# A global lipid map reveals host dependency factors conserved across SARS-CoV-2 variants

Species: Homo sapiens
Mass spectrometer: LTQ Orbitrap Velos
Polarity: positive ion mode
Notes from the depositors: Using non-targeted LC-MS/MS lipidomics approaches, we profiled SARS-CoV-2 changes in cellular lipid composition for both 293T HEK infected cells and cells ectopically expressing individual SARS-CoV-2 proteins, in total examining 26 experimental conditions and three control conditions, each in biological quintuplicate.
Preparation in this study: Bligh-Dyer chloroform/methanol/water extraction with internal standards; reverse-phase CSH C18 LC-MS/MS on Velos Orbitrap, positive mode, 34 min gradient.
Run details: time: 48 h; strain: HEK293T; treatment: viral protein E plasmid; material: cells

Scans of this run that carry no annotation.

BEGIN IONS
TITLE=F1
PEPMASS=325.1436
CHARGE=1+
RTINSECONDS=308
135.0666 13
142.9973 100
159.0227 7
169.1470 7
173.1229 7
193.0923 8
209.2554 14
224.9440 6
262.2692 8
263.2519 100
264.3188 25
265.2443 18
281.2440 5
307.3810 25
308.3130 8
END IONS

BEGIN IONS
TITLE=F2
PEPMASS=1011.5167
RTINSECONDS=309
275.1634 16
325.1031 5
493.4290 8
519.2531 46
559.3266 100
709.6872 4
802.8754 7
803.5359 22
843.4229 46
929.4113 12
938.5679 5
950.6628 12
951.5607 5
994.4734 50
END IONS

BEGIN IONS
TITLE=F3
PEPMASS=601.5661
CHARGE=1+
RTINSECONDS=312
243.2279 5
245.2735 4
301.2739 100
305.1547 5
373.3361 5
397.3667 5
417.4945 6
434.4749 5
435.9571 8
491.3352 6
500.3218 8
519.3044 10
526.5493 4
541.2458 15
542.0057 6
543.0594 7
557.2222 11
565.4543 6
583.4023 32
584.5436 12
END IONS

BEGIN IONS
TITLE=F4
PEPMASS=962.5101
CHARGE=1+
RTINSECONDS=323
211.1182 20
329.1400 7
389.2677 22
394.7148 31
448.1174 16
454.3547 12
493.4845 26
592.2719 10
613.4570 13
614.4409 13
620.5821 27
629.2611 33
646.0676 10
705.0200 24
728.4022 55
734.3382 20
742.3559 27
777.3466 21
814.5687 20
877.2317 45
886.3838 61
896.5314 18
920.0919 33
921.4554 44
924.2472 59
926.5248 55
927.6950 28
930.7193 22
933.2450 100
934.3296 58
944.6843 64
END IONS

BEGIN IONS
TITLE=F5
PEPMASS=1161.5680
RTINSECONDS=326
249.0335 5
385.2688 5
444.9750 12
478.2283 18
591.3391 23
592.6197 54
593.4030 100
771.3561 40
786.7357 14
810.7828 7
815.3494 15
825.1965 8
844.3235 7
867.4702 13
905.4831 38
964.8022 21
994.4249 23
1008.8096 6
1025.6519 22
1027.4648 5
1040.1343 8
1058.6892 7
1068.5886 48
1085.8704 11
1088.3795 12
1101.0023 30
1103.5376 23
1105.6953 13
1106.6222 7
1117.3453 13
1125.5345 7
1142.5793 6
1143.5269 16
END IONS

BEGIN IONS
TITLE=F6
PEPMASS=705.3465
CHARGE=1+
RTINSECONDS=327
179.1290 6
184.0986 5
292.1141 7
326.2148 9
327.1717 11
402.0067 4
419.2768 8
421.0925 5
427.3853 4
435.3576 7
447.3725 4
450.3030 5
461.3955 8
475.2191 5
476.9633 4
499.2096 7
505.3089 12
555.3705 10
567.3544 10
571.3132 100
592.4100 5
597.4305 6
603.8955 4
609.3987 7
610.3572 18
611.2725 70
630.6818 5
645.2625 22
647.3845 8
661.1929 7
673.3425 4
678.2719 4
687.3691 33
688.2355 10
END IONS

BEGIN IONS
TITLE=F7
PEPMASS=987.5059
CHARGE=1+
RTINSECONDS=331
325.3317 17
336.7678 5
365.2554 24
458.2277 31
492.2493 12
495.2731 7
500.0260 24
516.8745 7
535.4651 31
591.3368 15
613.2560 10
629.2207 27
661.6125 19
671.4299 35
698.4358 22
711.2653 18
756.7304 7
795.6182 20
803.6848 23
843.0450 9
883.7865 33
885.5331 11
904.4504 37
906.1684 14
924.2872 43
925.7405 4
926.8649 61
927.6376 9
929.3075 50
960.6577 38
968.6102 5
969.7205 100
970.6114 33
971.6135 11
END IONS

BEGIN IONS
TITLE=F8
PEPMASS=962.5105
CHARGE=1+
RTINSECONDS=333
209.0713 38
245.1827 9
330.0633 4
493.2007 29
588.5369 24
606.4021 12
628.4807 24
632.4511 40
645.9021 22
660.2816 5
677.3649 12
683.4608 44
693.5154 43
721.4675 53
734.3791 10
737.1351 70
754.4164 13
755.4121 27
803.6018 34
819.5831 25
877.4806 30
880.1744 11
899.4500 29
900.4902 18
903.1044 4
904.9514 32
907.0318 8
920.5300 32
924.4778 31
928.1163 33
930.4877 11
932.4448 37
943.4464 43
944.7949 100
945.5782 17
954.6078 48
END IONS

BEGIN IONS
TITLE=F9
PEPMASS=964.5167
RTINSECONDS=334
305.3678 13
420.2927 22
577.5385 51
586.4310 83
613.6055 30
627.0976 50
635.4533 17
637.1422 9
642.3637 48
647.6974 41
648.4702 71
656.3954 23
734.4337 53
754.4592 23
790.7090 53
825.1868 34
829.7118 10
830.5350 61
863.5681 23
870.4567 44
879.2484 94
882.3692 40
891.2277 10
892.2357 10
897.5535 29
904.0779 22
905.3839 23
906.7089 100
911.7480 30
929.1925 22
932.4547 28
933.6801 7
947.6193 44
954.0246 6
END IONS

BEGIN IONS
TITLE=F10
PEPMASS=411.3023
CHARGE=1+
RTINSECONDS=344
117.1413 100
271.3037 6
351.2320 5
353.2991 30
368.8442 5
393.3611 13
END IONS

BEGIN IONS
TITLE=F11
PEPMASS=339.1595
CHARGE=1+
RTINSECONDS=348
142.9394 91
339.1595 100
END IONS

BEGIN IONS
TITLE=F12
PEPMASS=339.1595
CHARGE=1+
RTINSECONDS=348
81.0213 5
97.0838 11
121.1136 7
125.1298 7
129.0222 4
137.1112 8
142.9440 100
149.1207 8
210.2419 5
213.1460 5
237.2125 7
239.2790 4
254.2722 10
279.2784 17
281.2172 11
283.3270 7
286.2724 4
293.2226 14
303.3288 16
311.2885 8
320.6861 13
321.3302 65
322.3633 19
END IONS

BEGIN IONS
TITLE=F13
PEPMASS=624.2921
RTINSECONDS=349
135.0812 100
184.0751 8
227.0846 10
228.0880 6
229.0815 72
271.2756 6
272.2798 6
419.2278 12
513.2277 12
END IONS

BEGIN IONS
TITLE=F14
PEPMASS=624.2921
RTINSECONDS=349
135.0336 6
229.0016 10
271.3018 22
272.2366 27
419.1069 23
512.3042 7
513.2095 100
END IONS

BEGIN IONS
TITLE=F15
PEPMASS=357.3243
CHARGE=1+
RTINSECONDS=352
171.0344 4
194.9633 4
217.2487 4
240.2784 8
247.2535 45
265.2867 100
273.3341 6
297.1876 8
299.2892 17
321.1942 4
339.3507 91
340.3596 12
END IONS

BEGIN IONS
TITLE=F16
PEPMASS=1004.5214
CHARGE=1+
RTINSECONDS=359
343.2198 4
442.4673 10
493.2784 9
644.5315 6
647.2001 26
674.4963 11
692.4609 6
698.3976 20
747.6064 11
786.4290 10
841.1454 15
861.4691 5
875.4649 12
881.5123 13
914.6810 19
919.1913 4
920.0521 16
922.5272 12
923.2789 16
931.7465 9
946.3171 34
958.8165 12
968.6203 42
969.5123 100
974.0323 20
986.1793 21
986.8307 11
987.7844 5
995.1847 30
END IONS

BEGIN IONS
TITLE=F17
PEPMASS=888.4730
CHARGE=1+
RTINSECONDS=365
209.1679 4
419.4135 4
493.3654 100
703.4236 43
736.1190 7
737.3903 19
776.8882 14
777.5631 77
871.2960 6
END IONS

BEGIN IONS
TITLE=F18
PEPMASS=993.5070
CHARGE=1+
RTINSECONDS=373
669.2648 5
709.2899 13
749.3934 4
895.5068 9
933.4442 25
950.4467 82
951.4673 16
976.4658 100
977.3369 10
END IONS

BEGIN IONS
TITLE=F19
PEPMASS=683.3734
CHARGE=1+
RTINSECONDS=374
142.9397 9
175.1137 5
238.2072 6
353.1752 100
366.0712 6
416.0657 6
469.0299 6
475.8941 6
524.0328 7
554.5272 7
563.5553 6
565.8643 6
624.6608 7
647.3009 37
681.2891 7
END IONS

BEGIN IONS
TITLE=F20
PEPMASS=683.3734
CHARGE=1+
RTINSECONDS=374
353.2501 32
473.1967 15
647.3230 100
648.2874 6
END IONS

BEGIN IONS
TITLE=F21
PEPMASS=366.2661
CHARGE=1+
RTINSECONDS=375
88.0468 7
123.1519 8
124.9923 4
127.1252 10
171.0579 4
186.0999 4
209.1838 5
246.1137 10
279.1212 11
293.3458 13
305.2707 67
306.7876 18
310.3824 5
320.2253 11
322.3098 7
330.1917 6
331.3542 26
334.4007 8
348.3822 100
349.3407 48
END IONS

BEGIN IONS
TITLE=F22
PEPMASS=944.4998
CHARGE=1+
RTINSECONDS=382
209.2371 14
327.1528 4
415.2276 6
493.0353 9
606.2958 4
623.1642 7
705.9444 6
716.3715 5
767.6048 5
777.3669 7
813.4565 6
859.4572 10
863.4759 4
884.6314 13
887.5107 5
891.5312 8
898.6091 7
900.1809 9
906.7793 9
909.3604 14
912.8735 6
916.3110 35
921.1804 10
927.3451 100
927.9708 6
934.9872 21
END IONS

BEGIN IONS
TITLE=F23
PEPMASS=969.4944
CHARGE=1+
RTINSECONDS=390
285.0359 12
419.2691 9
534.5789 15
535.3083 44
551.2571 10
590.4105 14
610.3970 21
664.4831 10
667.8679 19
680.4874 19
682.7015 14
685.4354 17
686.5161 16
707.4691 14
725.5311 29
764.5020 17
776.7047 12
779.5632 22
797.6073 9
811.6568 22
819.3655 17
874.2781 13
875.3204 23
876.4150 11
887.8193 14
894.4039 15
895.5436 10
897.3857 13
925.4784 32
926.5488 16
927.5030 18
933.5519 28
934.6048 24
951.5439 100
952.6146 93
960.5266 30
END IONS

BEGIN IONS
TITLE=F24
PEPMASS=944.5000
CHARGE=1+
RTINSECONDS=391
325.1835 4
493.2954 8
623.2374 5
643.1987 5
683.3889 5
759.4725 10
777.4297 13
909.4514 13
926.0992 5
927.4839 100
END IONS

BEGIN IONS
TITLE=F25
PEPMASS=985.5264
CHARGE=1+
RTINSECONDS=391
949.4963 100
950.5097 53
END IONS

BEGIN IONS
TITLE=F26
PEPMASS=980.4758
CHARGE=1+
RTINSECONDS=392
200.9204 12
261.1695 21
353.2883 19
457.1796 100
511.2924 40
542.6484 26
556.5567 42
560.3332 22
573.2845 11
583.3768 27
585.3693 14
591.2156 82
676.0105 11
677.3584 12
696.3318 9
703.0825 10
732.6158 19
744.4435 18
762.5230 20
770.1257 13
777.4202 64
795.5064 35
814.4310 20
840.9180 30
846.4088 52
850.7806 14
877.1625 23
895.0701 56
920.4536 38
922.6025 63
935.6941 17
938.4482 9
945.5948 52
948.6105 84
950.8752 29
962.4507 61
END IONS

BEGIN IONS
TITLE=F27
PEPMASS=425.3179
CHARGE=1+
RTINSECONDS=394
117.0248 100
318.1705 6
325.4012 6
367.3563 20
380.3881 12
407.3947 20
408.3666 15
END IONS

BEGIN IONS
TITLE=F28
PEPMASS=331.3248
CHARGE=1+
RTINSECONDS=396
268.2656 11
269.2685 28
270.2716 100
END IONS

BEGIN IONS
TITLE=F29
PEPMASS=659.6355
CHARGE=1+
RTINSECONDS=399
227.2141 8
228.2836 8
255.0177 5
265.2838 7
272.1517 7
320.1093 5
427.1223 7
434.7133 9
436.2251 13
449.4923 5
459.2382 56
475.4185 15
479.1868 14
494.1884 16
516.2989 28
526.3279 7
534.3209 10
546.5859 18
547.2151 12
551.4391 6
561.6218 13
573.1241 10
575.3842 16
577.3085 8
583.3856 11
585.3957 15
589.7812 8
599.2986 13
600.0342 13
601.3370 21
603.7723 18
615.3842 13
640.8162 13
641.5453 32
642.4850 100
643.4903 9
END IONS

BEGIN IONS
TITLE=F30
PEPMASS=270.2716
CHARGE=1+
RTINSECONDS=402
75.0567 9
85.0816 12
95.1307 11
97.1130 6
136.1798 16
170.1864 100
208.1658 20
212.1979 75
214.0583 9
227.0938 11
235.0753 10
240.2921 7
241.2836 34
242.2197 43
252.2651 59
253.1345 49
END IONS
